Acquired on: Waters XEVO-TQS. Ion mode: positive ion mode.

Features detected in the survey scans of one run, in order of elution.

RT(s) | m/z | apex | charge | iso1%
185 | 152.864 | 2.7e6 | - | -
185 | 101.593 | 2.6e6 | - | -
187 | 127.965 | 5.2e6 | - | -
187 | 128.157 | 4.8e6 | - | -
187 | 127.645 | 3.9e6 | - | -
187 | 69.141 | 2.6e6 | - | -
187 | 178.595 | 2.1e6 | - | -
189 | 128.221 | 6.0e6 | - | -
189 | 128.349 | 4.2e6 | - | -
189 | 153.120 | 3.8e6 | - | -
189 | 152.736 | 3.8e6 | - | -
189 | 221.609 | 3.7e6 | - | -
189 | 152.672 | 3.4e6 | - | -
189 | 153.184 | 3.4e6 | - | -
189 | 128.797 | 3.4e6 | - | -
189 | 153.248 | 3.0e6 | - | -
189 | 153.056 | 2.7e6 | - | -
189 | 216.808 | 2.6e6 | - | -
189 | 155.680 | 2.4e6 | - | -
189 | 151.776 | 2.4e6 | - | -
191 | 222.953 | 2.3e6 | - | -
191 | 239.019 | 2.1e6 | - | -
191 | 233.450 | 1.9e6 | - | -
193 | 111.194 | 1.4e7 | - | -
193 | 111.130 | 1.3e7 | - | -
193 | 111.066 | 1.3e7 | - | -
193 | 111.322 | 1.3e7 | - | -
193 | 111.258 | 1.2e7 | - | -
193 | 111.002 | 1.2e7 | - | -
193 | 111.386 | 8.5e6 | - | -
193 | 110.682 | 8.4e6 | - | -
193 | 110.554 | 6.4e6 | - | -
193 | 111.706 | 5.8e6 | - | -
193 | 111.642 | 4.6e6 | - | -
193 | 148.511 | 2.3e6 | - | -
193 | 114.331 | 2.2e6 | - | -
193 | 157.920 | 2.0e6 | - | -
195 | 131.165 | 1.4e7 | - | -
195 | 130.973 | 1.1e7 | - | -
195 | 126.172 | 7.0e6 | - | -
